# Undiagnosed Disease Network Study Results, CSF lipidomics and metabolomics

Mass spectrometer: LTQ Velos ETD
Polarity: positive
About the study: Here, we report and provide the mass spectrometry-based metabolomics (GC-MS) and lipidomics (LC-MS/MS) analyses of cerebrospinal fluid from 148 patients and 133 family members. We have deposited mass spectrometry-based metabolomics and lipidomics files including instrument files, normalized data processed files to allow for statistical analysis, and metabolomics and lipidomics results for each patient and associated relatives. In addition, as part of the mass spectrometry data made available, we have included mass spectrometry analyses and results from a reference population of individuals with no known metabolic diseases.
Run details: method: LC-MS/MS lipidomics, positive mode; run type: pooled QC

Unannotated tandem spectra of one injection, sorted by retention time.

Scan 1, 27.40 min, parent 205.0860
mz           int
120.079      175
138.054      185
170.927      179
176.034      170
205.087      1000

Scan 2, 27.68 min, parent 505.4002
mz           int
137.091      25
179.193      33
188.115      21
250.215      25
253.105      187
267.132      32
269.057      56
283.194      41
292.962      35
309.136      31
321.114      28
331.212      23
341.665      44
346.276      54
349.083      22
357.106      29
364.346      41
379.342      31
387.182      34
407.454      43
411.377      29
415.169      25
417.017      33
429.429      20
431.206      64
442.125      36
443.950      37
445.245      121
446.874      104
451.519      21
459.348      28
469.389      24
487.427      257
488.432      233
497.075      834
505.395      1000

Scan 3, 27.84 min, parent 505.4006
mz           int
253.022      83
293.172      24
306.874      35
319.967      39
323.213      27
333.357      29
361.725      23
377.186      22
379.351      22
389.392      37
400.001      28
417.129      20
444.433      34
445.248      120
446.323      36
447.165      84
448.199      38
470.200      22
477.419      32
487.391      205
488.407      153
489.408      36
497.141      1000
505.395      733

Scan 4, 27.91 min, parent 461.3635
mz           int
83.098       71
85.110       352
99.081       418
113.091      75
141.154      792
148.978      98
155.141      592
166.993      29
289.204      1000
301.768      39
303.087      864
307.143      324
321.220      285
401.241      49
403.223      38
419.205      21
443.281      61
444.338      20
452.912      57

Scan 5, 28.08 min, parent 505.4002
mz           int
161.121      25
229.231      51
252.902      135
269.247      36
305.267      27
313.376      45
315.218      66
323.264      32
337.218      35
349.296      45
353.417      28
355.151      39
360.927      29
371.148      36
373.217      32
387.190      40
400.176      29
411.477      58
420.950      25
428.285      31
429.222      44
431.126      33
445.364      159
446.338      53
447.255      138
448.404      63
458.917      51
459.832      44
463.087      37
464.166      64
469.366      37
477.303      54
487.268      312
488.230      233
496.912      1000
497.845      34

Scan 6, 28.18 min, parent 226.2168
mz           int
100.130      1000
123.148      222
140.127      80
141.120      585
150.124      118
154.130      21
155.171      63
164.156      25
167.167      466
168.158      384
180.107      23
184.219      82
208.181      247
209.204      86

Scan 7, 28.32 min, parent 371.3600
mz           int
135.089      213
136.101      163
147.140      169
148.137      192
149.155      175
150.152      137
161.175      185
162.160      229
163.164      136
175.203      159
176.174      174
189.193      152
190.142      226
204.229      249
205.191      179
206.208      143
215.196      163
216.171      237
217.200      149
218.251      152
220.197      164
230.211      193
234.247      237
243.263      192
244.258      617
245.246      343
248.289      124
258.265      349
259.262      299
260.276      432
261.282      268
274.295      281
275.296      167
288.292      323
289.312      223
371.355      1000

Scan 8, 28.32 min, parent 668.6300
mz           int
283.271      132
311.284      151
369.377      409
370.352      1000
371.337      654
609.329      23
650.640      130
651.570      149
659.338      91
659.975      105

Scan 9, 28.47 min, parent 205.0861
mz           int
95.954       137
205.086      1000

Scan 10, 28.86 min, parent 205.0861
mz           int
147.003      228
205.086      1000

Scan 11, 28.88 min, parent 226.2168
mz           int
57.933       37
72.077       149
86.094       1000
100.134      1000
113.114      22
123.089      207
123.994      31
126.155      92
128.020      27
140.155      140
141.146      597
142.091      26
150.197      113
152.116      22
155.198      51
165.153      60
166.216      750
167.118      677
168.190      437
169.210      104
180.234      48
183.238      25
184.132      109
185.081      37
208.154      331
209.231      136
226.215      663

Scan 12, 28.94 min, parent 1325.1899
mz           int
578.615      98
673.536      479
674.647      519
867.581      74
956.942      81
960.957      141
1004.874     310
1044.072     150
1052.029     93
1096.682     83
1119.946     85
1121.798     133
1134.105     226
1136.773     94
1206.930     176
1208.952     88
1240.164     120
1255.295     96
1264.424     228
1265.330     137
1267.073     244
1269.113     85
1269.723     133
1279.356     185
1282.823     233
1284.709     245
1289.814     107
1294.093     87
1294.964     1000
1295.666     272
1306.986     391
1307.628     190
1309.187     160
1310.089     72
1315.952     359
1322.011     72

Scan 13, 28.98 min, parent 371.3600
mz           int
135.097      349
136.117      286
147.124      283
148.113      300
149.187      310
161.178      338
162.200      396
163.165      302
175.216      280
176.153      322
189.197      301
190.208      371
203.175      338
204.244      397
205.205      310
215.147      272
216.165      406
217.173      286
220.229      300
230.215      300
233.239      246
234.219      455
243.210      426
244.233      1000
245.177      405
248.222      237
257.204      253
258.257      584
259.259      421
260.262      704
261.258      352
274.273      471
275.272      286
288.272      482
289.354      271
314.271      245

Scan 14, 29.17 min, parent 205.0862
mz           int
102.109      94
205.087      1000

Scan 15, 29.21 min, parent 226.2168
mz           int
86.106       988
100.099      985
126.157      32
127.105      46
128.116      20
137.145      32
141.135      523
144.004      25
150.186      104
165.209      26
166.143      857
167.203      1000
168.177      518
169.123      116
180.190      74
185.069      51
208.197      290
209.260      161

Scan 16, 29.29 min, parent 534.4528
mz           int
134.179      60
185.944      343
283.087      63
330.997      58
371.199      71
377.341      94
384.131      70
385.227      262
386.135      69
405.998      60
417.203      83
419.098      64
429.213      73
431.441      62
446.315      82
447.304      95
449.097      290
449.932      67
452.236      108
453.154      122
458.284      63
463.281      67
467.151      63
473.152      87
474.369      393
475.306      417
476.230      418
477.210      176
489.958      71
491.403      71
493.148      85
499.227      252
516.395      470
517.299      1000
525.156      108
525.781      223

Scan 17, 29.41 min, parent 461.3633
mz           int
83.107       73
85.112       330
97.120       26
99.076       376
113.087      87
141.096      685
149.153      86
155.134      544
167.053      34
287.326      34
289.077      1000
303.119      730
307.182      341
321.195      259
401.188      69
403.264      86
425.312      22
443.276      108
444.422      29
452.798      40

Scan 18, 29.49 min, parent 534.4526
mz           int
186.110      313
349.176      118
351.300      68
371.382      81
384.088      66
385.162      359
392.150      139
408.180      128
416.215      138
417.154      82
427.247      64
429.190      93
444.882      103
447.402      67
449.262      340
449.995      234
452.250      115
453.225      171
461.417      127
466.339      86
471.177      104
473.533      118
474.339      284
475.274      402
476.262      516
477.246      515
490.374      105
491.330      154
492.354      116
493.225      135
499.793      68
506.414      96
516.291      525
517.425      1000
518.237      67
525.505      447

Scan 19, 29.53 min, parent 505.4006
mz           int
226.996      32
251.801      31
253.186      51
261.143      34
269.146      31
303.013      34
320.240      86
329.252      40
349.337      28
358.777      26
361.070      26
371.255      47
385.324      30
387.246      100
389.352      42
401.314      26
411.378      25
417.350      47
419.756      62
421.170      64
431.282      27
437.237      43
441.846      52
445.215      132
446.032      66
447.205      237
447.978      81
459.563      38
461.350      56
462.239      55
469.262      95
487.436      347
488.420      161
496.899      715
497.534      313
505.401      1000

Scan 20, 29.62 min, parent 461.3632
mz           int
85.107       304
113.096      58
141.087      853
148.993      106
155.111      667
167.071      38
288.268      73
289.156      1000
303.113      894
307.229      333
321.255      279
376.105      24
401.196      85
402.447      30
403.276      117
416.800      23
443.303      80
444.325      33
452.949      54

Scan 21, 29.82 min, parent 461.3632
mz           int
83.087       101
85.102       428
97.094       26
99.085       412
113.083      65
141.099      850
149.090      103
155.105      703
167.056      29
289.047      1000
301.357      28
303.071      871
303.763      29
307.135      348
321.256      298
345.034      23
376.022      24
401.262      62
403.154      99
425.182      22
443.285      102
444.230      33
452.789      60

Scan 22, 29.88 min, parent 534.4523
mz           int
186.008      1000
256.267      304
349.066      116
377.294      289
385.212      491
404.013      128
414.833      248
417.206      141
419.229      133
436.360      141
437.300      148
445.187      120
449.036      468
449.972      223
452.500      325
453.222      209
459.231      167
460.384      181
462.741      164
465.883      130
467.182      119
474.033      585
475.236      636
476.037      412
477.154      539
488.261      127
489.104      124
490.400      283
491.745      171
493.337      155
498.759      133
516.368      853
517.371      875
525.354      328
525.967      165
527.984      133

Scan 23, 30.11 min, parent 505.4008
mz           int
221.220      26
252.993      37
285.076      34
309.066      33
315.173      25
320.016      86
343.288      29
345.656      39
347.119      31
361.107      37
373.291      33
375.366      26
383.154      28
387.266      75
389.184      29
401.270      43
409.234      29
417.345      88
420.328      49
421.016      41
424.034      30
429.205      56
431.155      45
443.907      39
445.192      81
446.093      89
447.158      272
448.106      57
460.217      30
461.266      38
464.151      27
469.494      40
487.461      273
488.391      127
496.845      1000
497.487      186

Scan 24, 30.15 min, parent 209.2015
mz           int
107.141      20
124.113      110
125.162      30
138.151      45
139.096      482
149.056      1000
152.128      240
153.136      101
166.971      557
173.142      20
181.232      35
182.208      782
190.094      55
191.131      815
206.218      64

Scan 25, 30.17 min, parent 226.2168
mz           int
68.997       34
99.131       29
127.126      29
136.118      39
140.112      132
141.130      562
143.167      33
150.195      97
154.139      37
165.090      29
166.129      1000
167.152      703
168.166      359
169.145      68
180.203      47
184.132      76
185.081      60
198.208      23
208.236      263
209.148      110

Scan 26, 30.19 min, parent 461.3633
mz           int
83.054       71
85.052       331
99.040       388
113.136      53
141.049      751
148.959      97
155.062      572
167.107      24
289.027      1000
303.075      884
307.126      454
321.126      337
376.000      22
401.075      68
403.112      83
443.227      88
444.243      30
452.781      73

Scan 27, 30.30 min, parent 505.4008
mz           int
123.118      35
192.997      31
207.169      31
219.127      31
252.984      45
291.108      31
327.097      46
355.112      30
355.904      47
357.137      33
371.313      37
385.274      64
387.127      43
388.122      31
403.227      33
417.194      47
419.292      53
420.273      71
421.055      96
427.251      39
431.153      31
440.511      45
444.413      58
445.140      201
446.025      118
447.263      177
448.142      36
459.281      28
460.717      70
463.041      72
469.255      42
470.344      31
471.341      48
487.281      216
488.295      250
496.998      1000

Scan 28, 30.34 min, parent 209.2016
mz           int
83.042       32
100.059      191
124.116      139
125.156      41
139.160      538
149.026      1000
149.998      86
151.090      22
152.179      337
163.133      25
166.198      57
167.026      457
167.971      47
181.150      54
182.196      923
191.023      981
192.186      216
206.150      49

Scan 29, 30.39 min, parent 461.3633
mz           int
85.116       346
99.114       405
141.107      767
149.037      89
155.111      635
167.144      22
287.776      22
289.101      1000
301.189      24
303.122      880
307.162      376
317.109      22
321.156      283
376.005      21
401.220      73
403.218      113
443.369      98
444.229      31
452.992      47

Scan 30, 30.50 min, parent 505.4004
mz           int
251.905      37
253.100      34
277.255      38
283.084      40
307.266      57
320.047      108
321.163      53
371.136      37
379.380      38
382.344      41
384.822      35
387.244      59
391.208      54
405.929      35
420.223      106
421.123      90
423.117      80
428.240      62
429.431      39
431.228      34
443.035      58
445.138      232
446.070      132
447.133      205
448.212      38
449.281      104
460.197      43
461.372      50
463.182      40
464.281      74
469.326      38
470.111      46
477.383      44
487.353      413
488.422      151
497.063      1000

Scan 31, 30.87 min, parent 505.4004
mz           int
253.002      62
283.118      35
293.235      35
297.356      37
320.039      60
362.935      56
387.219      120
389.133      75
392.932      65
399.124      36
403.034      59
406.205      35
415.307      43
417.015      59
420.062      84
420.985      130
423.229      77
428.743      32
437.183      32
442.386      34
445.225      224
446.257      53
447.249      256
448.293      48
449.186      54
460.295      34
461.285      50
463.001      41
464.276      55
469.451      59
486.006      62
487.313      339
488.336      179
496.176      87
496.989      1000
498.251      41

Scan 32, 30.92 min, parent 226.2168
mz           int
86.100       1000
123.126      187
126.064      47
127.148      65
136.131      22
140.147      131
141.125      518
150.084      188
152.175      41
165.166      23
166.055      956
167.157      623
168.158      371
169.188      113
184.214      107
185.045      56
197.952      28
208.086      287
209.208      117

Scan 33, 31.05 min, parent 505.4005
mz           int
197.096      28
207.152      43
223.071      29
253.116      38
277.163      31
306.670      41
311.268      32
320.135      62
329.245      55
357.214      40
363.084      55
379.334      63
387.255      135
388.356      29
389.317      32
390.147      40
391.137      33
392.845      28
407.341      28
409.382      37
417.304      62
420.008      68
421.010      63
422.962      53
445.093      172
446.036      90
447.263      192
447.941      87
459.105      35
461.148      49
463.263      82
473.545      35
487.364      329
488.308      229
496.872      1000
497.510      227

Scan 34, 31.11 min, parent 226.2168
mz           int
100.130      944
123.125      133
126.108      46
127.164      52
141.085      447
150.142      83
152.167      35
155.151      99
165.077      24
166.073      1000
167.166      674
168.112      335
169.189      85
184.205      55
185.011      65
191.191      21
192.215      28
193.199      22
208.142      284
209.186      107

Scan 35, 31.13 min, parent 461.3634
mz           int
83.105       88
97.107       23
99.098       448
113.099      59
141.070      803
149.083      105
155.137      588
289.066      1000
289.700      28
301.149      31
303.143      778
307.161      353
321.178      309
376.144      23
377.144      30
401.170      77
403.230      99
443.368      77
452.896      72

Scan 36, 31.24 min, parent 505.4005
mz           int
246.965      36
253.083      36
306.857      29
320.003      53
329.309      44
334.796      51
343.337      30
354.960      26
362.902      35
371.308      31
373.211      33
385.164      39
387.236      72
388.850      44
393.001      45
405.298      33
417.148      37
419.969      71
421.047      147
423.152      33
431.177      84
437.175      35
443.701      55
445.112      219
445.996      127
447.138      206
447.921      42
461.974      26
463.742      48
467.561      34
469.225      45
470.348      33
487.253      297
488.345      215
496.829      1000
497.467      503

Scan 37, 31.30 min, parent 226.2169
mz           int
58.066       22
69.061       34
100.127      981
127.131      66
141.096      630
150.154      96
166.095      1000
167.158      702
184.138      144
185.015      59
198.166      21
208.105      316

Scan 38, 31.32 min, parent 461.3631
mz           int
83.106       103
85.089       409
113.087      90
141.132      893
149.039      124
155.128      696
167.108      38
288.279      76
289.173      1000
303.190      796
307.175      439
321.209      321
343.079      22
376.299      37
387.362      21
401.198      67
402.270      21
403.209      76
404.272      20
443.246      94
444.346      40
452.945      94

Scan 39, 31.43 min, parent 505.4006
mz           int
226.932      29
243.042      28
251.253      34
283.151      54
297.866      34
319.958      97
357.361      44
361.236      65
372.258      32
373.282      37
379.378      48
384.991      37
387.196      94
388.157      40
389.111      37
407.954      32
411.151      44
413.455      59
417.241      32
420.461      145
421.155      49
422.970      41
431.351      36
437.258      40
438.082      42
443.321      28
445.077      226
445.918      47
447.261      163
448.161      48
449.275      61
469.256      48
470.157      32
487.283      429
488.392      269
496.990      1000

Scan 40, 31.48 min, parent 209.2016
mz           int
108.978      35
124.152      107
139.147      579
149.040      1000
151.096      56
152.174      323
163.161      46
166.218      97
167.084      449
182.197      745
191.040      989
192.206      158
